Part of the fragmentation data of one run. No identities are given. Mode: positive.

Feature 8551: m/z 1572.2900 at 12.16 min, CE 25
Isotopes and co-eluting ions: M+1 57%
184.073 = 999, 185.076 = 69, 773.624 = 42, 772.620 = 39, 86.097 = 39, 799.655 = 32, 800.664 = 27, 1572.273 = 23

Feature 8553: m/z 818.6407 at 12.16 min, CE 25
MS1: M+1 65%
184.073 = 999, 818.649 = 61, 633.580 = 48, 86.097 = 42, 186.077 = 23, 185.076 = 20

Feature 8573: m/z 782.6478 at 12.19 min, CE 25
184.073 = 999, 262.252 = 518, 146.981 = 375, 599.499 = 270, 723.495 = 230, 86.097 = 150, 390.308 = 135, 577.517 = 113, 602.586 = 91, 391.311 = 91, 185.077 = 77, 264.268 = 76, 389.304 = 70, 764.638 = 62, 250.253 = 56, 280.263 = 51, 584.577 = 48, 641.583 = 43

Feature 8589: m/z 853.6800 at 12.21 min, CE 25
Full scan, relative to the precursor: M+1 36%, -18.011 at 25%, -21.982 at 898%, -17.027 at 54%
670.609 = 999, 184.073 = 877, 853.674 = 484, 794.604 = 427, 185.076 = 256, 86.097 = 180, 186.077 = 146, 146.981 = 129, 162.955 = 25

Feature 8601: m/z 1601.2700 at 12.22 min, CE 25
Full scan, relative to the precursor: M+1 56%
184.073 = 999, 185.076 = 51, 86.097 = 45, 828.645 = 40, 829.650 = 39, 772.620 = 37, 773.625 = 36, 1601.266 = 34, 198.089 = 21

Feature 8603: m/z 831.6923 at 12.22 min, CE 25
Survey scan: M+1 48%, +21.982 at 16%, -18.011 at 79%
184.073 = 999, 185.076 = 50, 86.097 = 37, 186.078 = 31

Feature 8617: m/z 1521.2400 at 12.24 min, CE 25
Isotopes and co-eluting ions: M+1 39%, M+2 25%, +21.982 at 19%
184.073 = 999, 748.619 = 81, 185.076 = 64, 749.623 = 64, 773.624 = 41, 1521.235 = 40, 772.619 = 36, 86.097 = 32

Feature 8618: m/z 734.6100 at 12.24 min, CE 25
184.073 = 999, 593.549 = 274, 185.077 = 31, 86.097 = 31, 146.982 = 28

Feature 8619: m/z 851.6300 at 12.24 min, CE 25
184.073 = 999, 185.076 = 127, 668.567 = 57, 146.982 = 55, 86.097 = 53, 792.559 = 44

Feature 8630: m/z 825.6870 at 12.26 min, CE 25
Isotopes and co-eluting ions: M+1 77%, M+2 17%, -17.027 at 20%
184.073 = 999, 146.982 = 98, 642.550 = 90, 766.543 = 70, 86.097 = 59, 185.077 = 43, 620.569 = 31

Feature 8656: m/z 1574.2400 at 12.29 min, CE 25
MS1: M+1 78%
184.073 = 999, 802.632 = 73, 772.620 = 70, 86.097 = 48, 1574.252 = 39, 185.077 = 37, 770.603 = 26, 198.089 = 25, 711.530 = 21

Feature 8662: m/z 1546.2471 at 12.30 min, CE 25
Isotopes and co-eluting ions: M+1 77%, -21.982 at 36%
184.073 = 999, 774.635 = 90, 772.620 = 61, 86.097 = 44, 1546.246 = 41, 185.077 = 33, 773.624 = 31, 748.620 = 29, 198.089 = 24

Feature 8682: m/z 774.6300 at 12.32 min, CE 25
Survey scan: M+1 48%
184.073 = 999, 774.635 = 51, 86.097 = 30, 185.076 = 21

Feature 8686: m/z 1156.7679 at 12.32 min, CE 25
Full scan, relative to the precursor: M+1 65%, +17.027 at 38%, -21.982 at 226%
1156.766 = 999, 994.714 = 114

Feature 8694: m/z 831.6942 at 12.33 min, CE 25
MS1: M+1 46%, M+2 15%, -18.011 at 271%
184.073 = 999, 185.077 = 72, 186.078 = 42, 86.097 = 35

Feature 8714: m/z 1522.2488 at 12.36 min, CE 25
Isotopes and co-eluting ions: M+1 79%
184.073 = 999, 748.620 = 103, 774.636 = 100, 1522.249 = 44, 86.097 = 33, 198.089 = 23

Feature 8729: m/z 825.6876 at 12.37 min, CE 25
184.073 = 999, 185.077 = 82, 86.097 = 39

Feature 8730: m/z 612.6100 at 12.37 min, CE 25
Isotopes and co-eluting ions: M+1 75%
264.268 = 999, 612.607 = 164

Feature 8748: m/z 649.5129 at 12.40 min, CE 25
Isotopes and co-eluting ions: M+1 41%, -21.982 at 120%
649.522 = 999, 264.268 = 33, 265.272 = 25, 631.625 = 8

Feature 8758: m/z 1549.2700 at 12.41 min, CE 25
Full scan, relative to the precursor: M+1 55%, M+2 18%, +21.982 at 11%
184.073 = 999, 775.640 = 116, 774.636 = 110, 185.077 = 67, 1549.269 = 41, 86.097 = 36, 198.089 = 24

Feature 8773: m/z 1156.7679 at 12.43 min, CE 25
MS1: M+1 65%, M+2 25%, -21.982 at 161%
1156.767 = 999, 994.714 = 105

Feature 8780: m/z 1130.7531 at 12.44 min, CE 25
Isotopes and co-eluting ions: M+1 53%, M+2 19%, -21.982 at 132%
1130.751 = 999, 968.699 = 99

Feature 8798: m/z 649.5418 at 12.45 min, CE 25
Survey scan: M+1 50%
264.268 = 999, 265.272 = 750, 631.625 = 442

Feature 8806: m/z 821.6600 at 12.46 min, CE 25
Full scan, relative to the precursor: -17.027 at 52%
762.565 = 999, 638.583 = 845, 146.982 = 396, 184.073 = 283, 86.097 = 230, 616.577 = 47, 761.545 = 37, 185.077 = 33, 763.561 = 30, 279.267 = 26, 598.593 = 20

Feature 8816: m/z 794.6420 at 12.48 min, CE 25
184.073 = 999, 735.529 = 319, 653.547 = 219, 146.982 = 196, 164.008 = 167, 86.097 = 105, 751.523 = 81, 120.966 = 76, 631.564 = 55, 611.537 = 49, 589.554 = 42, 307.299 = 39, 341.304 = 26, 95.086 = 23

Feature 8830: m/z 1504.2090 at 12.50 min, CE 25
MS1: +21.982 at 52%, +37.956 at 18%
184.073 = 999, 774.533 = 181, 774.648 = 116, 1213.825 = 69, 632.568 = 51, 631.565 = 31, 633.569 = 24, 86.097 = 23, 367.320 = 21

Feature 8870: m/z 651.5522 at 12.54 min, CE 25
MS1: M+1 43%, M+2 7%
651.552 = 999

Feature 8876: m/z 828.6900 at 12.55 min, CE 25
184.073 = 999, 648.628 = 106, 185.077 = 81, 666.639 = 38, 86.097 = 35, 186.077 = 30, 282.279 = 29, 300.289 = 27

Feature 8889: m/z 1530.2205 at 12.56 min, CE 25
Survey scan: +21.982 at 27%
184.073 = 999, 800.665 = 199, 774.549 = 39, 658.584 = 37, 86.097 = 27, 657.582 = 20

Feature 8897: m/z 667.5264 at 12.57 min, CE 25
649.632 = 999, 667.527 = 622, 626.446 = 196, 300.289 = 195, 282.279 = 193, 301.293 = 157, 283.282 = 155, 631.622 = 135, 264.268 = 120, 318.300 = 77, 265.276 = 72, 319.303 = 56, 85.102 = 46, 266.255 = 32, 95.086 = 23, 83.086 = 21

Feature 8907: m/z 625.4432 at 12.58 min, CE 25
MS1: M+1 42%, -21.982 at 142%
625.442 = 999, 485.288 = 7

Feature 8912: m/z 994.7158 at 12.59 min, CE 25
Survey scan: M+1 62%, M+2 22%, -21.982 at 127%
994.714 = 999, 832.660 = 8

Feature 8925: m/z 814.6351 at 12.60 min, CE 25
184.073 = 999, 185.077 = 113, 86.097 = 30

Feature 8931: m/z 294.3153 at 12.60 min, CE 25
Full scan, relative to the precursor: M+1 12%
294.315 = 999, 84.081 = 12

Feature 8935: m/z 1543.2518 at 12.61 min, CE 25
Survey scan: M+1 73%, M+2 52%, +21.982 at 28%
184.073 = 999, 813.684 = 78, 86.097 = 25

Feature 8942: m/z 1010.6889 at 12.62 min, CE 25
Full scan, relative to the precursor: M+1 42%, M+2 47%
1010.689 = 999, 279.039 = 18, 652.409 = 15, 261.028 = 11, 184.073 = 6

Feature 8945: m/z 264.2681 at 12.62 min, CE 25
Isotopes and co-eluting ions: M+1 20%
264.268 = 999, 82.066 = 12

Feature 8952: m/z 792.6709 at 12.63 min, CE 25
184.073 = 999, 264.268 = 653, 185.077 = 219, 186.077 = 85, 252.268 = 79, 612.607 = 63, 282.278 = 50, 630.618 = 41, 86.097 = 38, 162.956 = 23, 614.623 = 21

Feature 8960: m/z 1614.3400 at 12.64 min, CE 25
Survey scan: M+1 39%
184.073 = 999, 801.655 = 61, 800.651 = 58, 185.076 = 57, 86.097 = 37

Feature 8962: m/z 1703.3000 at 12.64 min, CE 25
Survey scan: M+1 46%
264.268 = 999, 339.289 = 819, 630.617 = 500, 631.620 = 383, 392.292 = 312, 340.292 = 226, 265.272 = 213, 955.724 = 182, 612.606 = 135, 954.722 = 135, 282.278 = 112, 184.073 = 112, 613.611 = 93, 252.268 = 85, 393.294 = 80, 589.555 = 73, 590.558 = 51, 307.298 = 48

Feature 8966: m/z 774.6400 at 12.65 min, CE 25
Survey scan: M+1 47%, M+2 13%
184.073 = 999, 774.636 = 50, 86.097 = 33

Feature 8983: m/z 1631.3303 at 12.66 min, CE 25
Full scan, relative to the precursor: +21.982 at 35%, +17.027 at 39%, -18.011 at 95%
184.073 = 999, 185.076 = 138, 186.078 = 45, 817.651 = 41, 86.097 = 37, 814.686 = 25, 816.651 = 25, 818.653 = 23, 1631.334 = 22

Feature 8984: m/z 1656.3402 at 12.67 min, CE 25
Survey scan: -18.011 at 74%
184.073 = 999, 185.076 = 58, 843.665 = 46, 842.661 = 45, 86.097 = 36, 814.686 = 25, 813.683 = 25, 104.107 = 20

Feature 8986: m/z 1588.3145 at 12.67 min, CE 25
184.073 = 999, 774.635 = 60, 185.076 = 57, 775.640 = 55, 86.097 = 34, 1588.311 = 24, 813.683 = 23

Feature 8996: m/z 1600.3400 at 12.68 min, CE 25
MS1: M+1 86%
184.073 = 999, 813.683 = 42, 787.667 = 40, 86.097 = 33

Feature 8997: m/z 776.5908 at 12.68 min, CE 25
652.599 = 999, 184.073 = 931, 776.591 = 561, 185.076 = 205, 146.981 = 115, 186.077 = 66, 612.606 = 31, 86.097 = 30

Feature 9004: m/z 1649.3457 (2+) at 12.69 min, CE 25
835.664 = 999, 836.667 = 939, 776.591 = 761, 777.594 = 626, 652.599 = 462, 653.602 = 339, 86.097 = 162, 1649.342 = 143, 198.089 = 65, 184.073 = 62, 146.982 = 38, 837.671 = 32, 778.600 = 20

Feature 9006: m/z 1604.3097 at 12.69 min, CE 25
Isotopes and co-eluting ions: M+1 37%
184.073 = 999, 185.076 = 93, 86.097 = 37, 790.631 = 29, 791.634 = 28, 186.077 = 24, 1604.314 = 23

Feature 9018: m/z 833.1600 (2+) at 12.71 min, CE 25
184.073 = 999, 833.157 = 719, 975.622 = 260, 612.606 = 245, 630.617 = 208, 976.625 = 170, 803.621 = 169, 86.097 = 140, 613.610 = 119, 803.120 = 115, 631.620 = 94, 517.851 = 88, 804.122 = 70, 518.354 = 67, 792.557 = 58, 185.077 = 46, 390.373 = 41, 264.268 = 37

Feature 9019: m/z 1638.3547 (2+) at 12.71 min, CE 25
184.073 = 999, 198.089 = 98, 86.097 = 89, 835.664 = 88, 104.107 = 87, 776.591 = 64, 825.659 = 64, 824.656 = 59, 836.668 = 57, 185.076 = 55, 825.168 = 53, 813.682 = 47, 1232.007 = 42, 777.595 = 40, 652.599 = 38, 814.686 = 38, 1231.510 = 33, 959.647 = 25

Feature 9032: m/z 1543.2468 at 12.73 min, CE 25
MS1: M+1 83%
184.073 = 999, 813.682 = 54, 787.667 = 30, 86.097 = 21

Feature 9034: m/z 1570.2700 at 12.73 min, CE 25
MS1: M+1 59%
184.073 = 999, 185.076 = 60, 814.686 = 42, 813.684 = 38, 86.097 = 28

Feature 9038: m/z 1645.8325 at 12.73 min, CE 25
184.073 = 999, 832.657 = 359, 833.158 = 330, 198.089 = 271, 104.107 = 266, 86.097 = 241, 975.623 = 197, 1239.496 = 185, 612.606 = 156, 630.618 = 137, 517.851 = 101, 1239.005 = 100, 803.119 = 88, 1239.991 = 85, 833.659 = 84, 803.623 = 81, 976.628 = 71, 185.077 = 58

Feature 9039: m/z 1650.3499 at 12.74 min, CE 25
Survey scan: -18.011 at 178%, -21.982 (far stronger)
836.667 = 999, 777.595 = 877, 653.602 = 791, 652.599 = 642, 835.664 = 639, 776.591 = 632, 837.670 = 514, 778.598 = 402, 184.073 = 331, 86.097 = 300, 654.606 = 285, 146.981 = 118, 198.089 = 76, 1650.338 = 71, 87.100 = 33, 838.639 = 31, 809.651 = 29, 750.575 = 28

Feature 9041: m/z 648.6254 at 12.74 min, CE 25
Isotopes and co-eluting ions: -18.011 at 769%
264.268 = 999, 648.623 = 217, 630.616 = 210, 282.278 = 165, 252.268 = 89, 612.604 = 47, 300.289 = 28, 95.086 = 28, 280.262 = 24, 81.070 = 23, 282.245 = 21

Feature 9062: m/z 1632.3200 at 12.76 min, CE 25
184.073 = 999, 185.076 = 110, 816.646 = 71, 86.097 = 41, 186.077 = 35, 1632.316 = 28, 198.089 = 24, 104.107 = 23

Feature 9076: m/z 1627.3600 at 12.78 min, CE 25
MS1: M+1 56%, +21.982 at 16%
184.073 = 999, 185.077 = 58, 814.686 = 46, 813.683 = 46, 86.097 = 36

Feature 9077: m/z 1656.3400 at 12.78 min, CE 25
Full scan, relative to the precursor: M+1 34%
184.073 = 999, 185.076 = 58, 843.665 = 47, 842.661 = 44, 86.097 = 39, 814.686 = 25, 813.682 = 23, 1656.340 = 22

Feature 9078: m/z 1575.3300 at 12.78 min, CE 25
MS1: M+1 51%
184.073 = 999, 185.077 = 59, 787.667 = 47, 788.671 = 46, 86.097 = 30

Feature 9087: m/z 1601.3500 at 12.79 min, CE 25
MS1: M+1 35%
184.073 = 999, 185.077 = 60, 86.097 = 31, 814.686 = 25, 787.668 = 24, 788.670 = 24, 813.683 = 23

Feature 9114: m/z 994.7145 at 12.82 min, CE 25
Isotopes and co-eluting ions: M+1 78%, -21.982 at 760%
994.713 = 999, 184.073 = 10, 832.655 = 8

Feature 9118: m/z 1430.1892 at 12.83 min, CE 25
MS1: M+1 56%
750.575 = 999, 809.649 = 977, 626.583 = 781, 835.665 = 544, 776.593 = 508, 652.599 = 431, 86.097 = 200, 146.982 = 130, 184.072 = 66, 626.698 = 47, 791.550 = 29, 87.057 = 27, 148.067 = 26, 637.294 = 26, 99.997 = 23

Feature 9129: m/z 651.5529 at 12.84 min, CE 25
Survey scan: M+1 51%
651.549 = 999, 633.636 = 28, 284.295 = 5

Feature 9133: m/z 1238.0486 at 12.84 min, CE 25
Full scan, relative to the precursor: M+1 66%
643.526 = 999, 617.510 = 544, 184.073 = 59

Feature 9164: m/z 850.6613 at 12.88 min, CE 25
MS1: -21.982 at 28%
184.073 = 999, 850.674 = 77, 86.097 = 40

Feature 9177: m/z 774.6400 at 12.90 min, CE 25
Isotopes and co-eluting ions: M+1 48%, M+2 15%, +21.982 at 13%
184.073 = 999, 774.639 = 59, 86.097 = 29

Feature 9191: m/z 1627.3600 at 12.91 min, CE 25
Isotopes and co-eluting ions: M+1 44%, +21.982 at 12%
184.073 = 999, 185.076 = 60, 814.685 = 47, 813.682 = 44, 86.097 = 37

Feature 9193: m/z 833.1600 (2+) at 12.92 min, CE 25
184.073 = 999, 833.157 = 822, 975.621 = 301, 612.606 = 253, 630.617 = 229, 803.621 = 206, 976.626 = 179, 86.097 = 171, 185.077 = 152, 803.120 = 131, 613.610 = 124, 631.620 = 120, 517.851 = 99, 804.122 = 87, 518.354 = 72, 413.304 = 72, 792.555 = 61, 186.077 = 53

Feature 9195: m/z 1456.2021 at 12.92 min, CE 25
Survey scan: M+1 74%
835.665 = 999, 776.591 = 927, 652.599 = 927, 86.097 = 174, 146.981 = 91, 777.590 = 44, 653.603 = 42, 104.107 = 28, 836.659 = 25, 301.801 = 25, 184.073 = 22

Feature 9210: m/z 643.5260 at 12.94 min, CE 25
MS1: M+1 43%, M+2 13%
643.523 = 999, 339.289 = 18, 361.272 = 15, 83.086 = 6, 301.854 = 5

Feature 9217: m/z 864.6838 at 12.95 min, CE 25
184.073 = 999, 681.578 = 975, 146.982 = 824, 805.570 = 627, 86.097 = 288, 659.596 = 256, 95.086 = 21

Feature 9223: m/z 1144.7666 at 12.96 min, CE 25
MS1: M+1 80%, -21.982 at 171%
1144.767 = 999, 982.715 = 102

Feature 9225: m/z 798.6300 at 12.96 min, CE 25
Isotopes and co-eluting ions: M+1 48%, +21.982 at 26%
184.073 = 999, 86.097 = 51, 657.580 = 46, 618.618 = 43, 162.955 = 33, 739.553 = 33, 146.982 = 22

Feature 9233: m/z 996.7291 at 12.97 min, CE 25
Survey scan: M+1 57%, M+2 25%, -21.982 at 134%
996.729 = 999, 184.073 = 46, 834.682 = 8

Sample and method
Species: Homo sapiens
MS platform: ABI Sciex 6600 TripleTOF
Strain: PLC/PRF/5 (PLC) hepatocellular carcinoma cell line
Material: Cultured cells
Genotype: circLARP2 knockout
Sample: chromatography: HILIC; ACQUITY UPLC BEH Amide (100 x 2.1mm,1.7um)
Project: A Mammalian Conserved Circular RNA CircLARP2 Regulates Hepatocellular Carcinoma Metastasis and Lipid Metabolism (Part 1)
